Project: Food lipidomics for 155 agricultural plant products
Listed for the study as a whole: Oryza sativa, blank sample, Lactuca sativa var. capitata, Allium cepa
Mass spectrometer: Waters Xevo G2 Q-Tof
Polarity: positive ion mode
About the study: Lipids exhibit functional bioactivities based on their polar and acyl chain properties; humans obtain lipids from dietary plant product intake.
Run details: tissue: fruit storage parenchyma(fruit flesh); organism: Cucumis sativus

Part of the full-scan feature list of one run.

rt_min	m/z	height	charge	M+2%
4.98	953.703	4.0e2	-	-
4.99	690.498	6.8e2	-	-
4.99	761.613	5.1e2	-	-
4.99	689.503	3.8e2	-	-
5.00	770.585	9.3e2	-	-
5.00	875.470	3.5e2	-	-
5.01	827.637	1.3e3	-	-
5.01	1015.745	5.7e2	-	-
5.01	854.669	3.9e2	-	-
5.02	657.598	8.6e2	-	-
5.02	783.557	8.3e2	-	-
5.02	761.576	5.7e2	-	-
5.02	584.525	4.6e2	-	-
5.03	763.598	5.9e2	-	-
5.03	129.103	3.6e2	-	-
5.03	807.517	3.2e2	-	-
5.03	999.729	1.3e3	-	-
5.03	828.667	8.2e2	-	-
5.03	769.579	8.1e2	-	-
5.03	978.681	5.5e2	1	-
5.03	279.157	4.4e2	-	-
5.04	779.547	9.4e2	-	-
5.04	690.523	6.2e2	-	-
5.04	712.498	5.5e2	-	-
5.04	710.484	5.2e2	1	-
5.04	774.619	3.5e2	-	-
5.04	251.186	3.4e2	-	-
5.06	694.498	1.2e3	-	-
5.06	149.931	9.6e2	-	-
5.06	852.655	8.7e2	-	-
5.06	853.650	8.5e2	-	-
5.06	794.563	5.6e2	-	-
5.06	797.560	5.4e2	-	-
5.06	838.631	4.8e2	-	-
5.09	631.470	1.3e3	1	-
5.09	613.551	1.3e3	-	-
5.09	911.540	1.1e3	-	-
5.09	773.539	1.0e3	-	-
5.09	810.585	9.8e2	1	-
5.09	684.583	5.0e2	-	-
5.09	760.511	4.5e2	-	-
5.11	796.570	1.0e3	-	-
5.11	891.527	9.6e2	-	-
5.11	846.617	6.6e2	-	-
5.11	156.141	5.6e2	-	-
5.11	888.582	4.4e2	-	-
5.13	857.611	8.2e2	1	-
5.13	716.513	5.1e2	-	-
5.13	802.655	4.2e2	-	-
5.13	768.556	3.8e2	-	-
5.14	954.714	3.9e2	-	-
5.16	139.125	4.4e2	-	-
5.16	207.161	4.3e2	-	-
5.16	715.513	4.2e2	-	-
5.16	149.030	4.0e2	-	-
5.18	851.614	7.4e2	-	-
5.19	712.697	6.2e2	-	-
5.19	779.564	4.4e2	-	-
5.20	569.437	5.2e2	-	-
5.22	843.596	9.7e2	-	-
5.22	991.774	5.0e2	-	-
5.24	147.933	1.3e3	-	-
5.24	991.740	9.2e2	-	-
5.24	660.595	5.8e2	-	-
5.24	893.703	4.5e2	-	-
5.24	698.633	4.5e2	-	-
5.24	689.495	4.2e2	-	-
5.24	874.601	3.3e2	-	-
5.27	771.595	1.0e3	-	-
5.27	190.959	1.0e3	-	-
5.27	570.435	5.1e2	-	-
5.27	151.124	4.2e2	-	-
5.27	427.379	4.2e2	-	-
5.27	891.535	4.0e2	-	-
5.27	817.646	3.2e2	-	-
5.30	659.598	6.3e2	-	-
5.33	678.593	1.3e3	-	-
5.33	170.128	1.1e3	-	-
5.33	147.932	8.8e2	-	-
5.33	907.514	8.2e2	1	79
5.33	677.586	7.7e2	-	-
5.33	445.361	5.7e2	-	-
5.33	783.597	4.6e2	-	-
5.33	860.625	4.4e2	-	-
5.33	392.278	4.3e2	-	-
5.33	710.456	3.8e2	-	-
5.37	601.521	1.0e3	1	-
5.37	679.613	9.4e2	-	-
5.37	680.622	8.9e2	-	-
5.37	423.271	7.9e2	-	-
5.37	183.152	4.7e2	-	-
5.37	877.664	4.1e2	-	-
5.37	923.713	3.6e2	-	-
5.39	429.372	1.3e3	-	-
5.39	943.551	6.8e2	-	-
5.39	924.716	6.4e2	-	-
5.39	779.556	4.6e2	-	-
5.39	868.699	3.7e2	-	-
5.39	868.649	3.5e2	-	-
5.39	467.356	3.2e2	-	-
5.40	587.545	1.3e3	-	-
5.40	859.634	9.9e2	-	-
5.40	873.627	6.6e2	-	-
5.40	656.579	5.9e2	-	-
5.40	142.120	4.9e2	-	-
5.40	151.127	4.9e2	-	-
5.40	774.602	3.8e2	-	-
5.40	614.570	8.8e2	-	-
5.40	114.092	6.7e2	-	-
5.40	878.667	6.5e2	-	-
5.40	846.648	5.9e2	-	-
5.42	884.727	9.2e2	-	-
5.42	171.150	6.8e2	-	-
5.42	149.024	6.6e2	-	-
5.42	880.710	6.1e2	-	-
5.42	830.665	5.6e2	-	-
5.43	886.752	6.3e2	-	-
5.45	845.627	1.0e3	-	-
5.45	849.638	9.5e2	-	-
5.45	913.732	7.6e2	-	-
5.45	802.624	6.2e2	-	-
5.45	728.682	6.2e2	-	-
5.45	864.629	4.6e2	-	-
5.45	671.602	3.7e2	-	-
5.46	849.658	1.3e3	-	-
5.46	871.729	8.9e2	-	-
5.46	536.432	6.2e2	-	-
5.46	803.664	3.3e2	-	-
5.47	811.672	4.3e2	-	-
5.47	338.340	3.7e2	-	-
5.48	788.604	9.3e2	-	-
5.48	552.448	8.9e2	-	-
5.48	686.617	6.3e2	-	-
5.48	779.539	6.0e2	-	-
5.48	710.477	5.9e2	-	-
5.50	552.422	1.3e3	-	-
5.50	760.572	8.3e2	-	-
5.50	155.117	5.7e2	-	-
5.51	860.732	1.3e3	-	-
5.51	995.772	6.5e2	-	-
5.51	338.347	5.3e2	-	-
5.51	857.593	4.9e2	-	-
5.51	845.680	4.3e2	-	-
5.51	691.503	4.1e2	-	-
5.51	183.153	4.0e2	-	-
5.54	951.588	1.1e3	-	-
5.54	697.665	9.3e2	-	-
5.54	301.219	7.2e2	-	-
5.54	891.523	6.6e2	-	-
5.54	783.588	6.2e2	-	-
5.54	894.706	5.5e2	-	-
5.54	926.730	5.1e2	-	-
5.56	881.696	1.2e3	-	-
5.56	666.601	1.2e3	-	-
5.56	803.620	1.1e3	-	-
5.56	712.488	1.1e3	1	59
5.56	1086.799	3.4e2	-	-
5.56	822.615	3.3e2	-	-
5.60	679.596	8.1e2	-	-
5.60	207.158	5.0e2	-	-
5.62	892.533	1.2e3	-	-
5.62	788.623	6.8e2	-	-
5.62	790.640	5.7e2	-	-
5.62	871.561	5.4e2	-	-
5.63	680.624	1.3e3	-	-
5.63	874.660	1.2e3	-	-
5.63	884.647	1.0e3	-	-
5.63	1025.749	9.2e2	-	-
5.63	892.550	7.9e2	-	-
5.63	882.731	7.3e2	-	-
5.63	1024.766	6.4e2	-	-
5.63	251.181	4.2e2	-	-
5.63	970.790	3.8e2	-	-
5.63	896.563	3.8e2	-	-
5.64	875.626	1.2e3	-	-
5.64	1020.768	7.1e2	-	-
5.64	716.515	4.8e2	-	-
5.64	928.752	4.1e2	-	-
5.66	423.277	1.3e3	-	-
5.66	425.293	9.1e2	-	-
5.66	714.510	8.6e2	-	-
5.66	1072.770	7.9e2	1	-
5.66	149.021	7.8e2	-	-
5.66	943.560	7.6e2	-	-
5.66	407.281	6.4e2	-	-
5.66	843.584	3.4e2	-	-
5.67	945.562	9.0e2	-	-
5.67	952.728	6.5e2	-	-
5.67	885.635	4.9e2	-	-
5.67	819.659	4.7e2	-	-
5.67	1575.186	4.4e2	-	-
5.69	822.686	1.3e3	-	-
5.69	769.700	1.1e3	-	-
5.69	1541.274	9.7e2	1	-
5.69	183.150	6.3e2	-	-
5.69	819.639	6.2e2	-	-
5.69	716.523	6.2e2	-	-
5.69	713.506	5.6e2	-	-
5.69	838.648	4.5e2	-	-
5.69	801.742	3.2e2	-	-
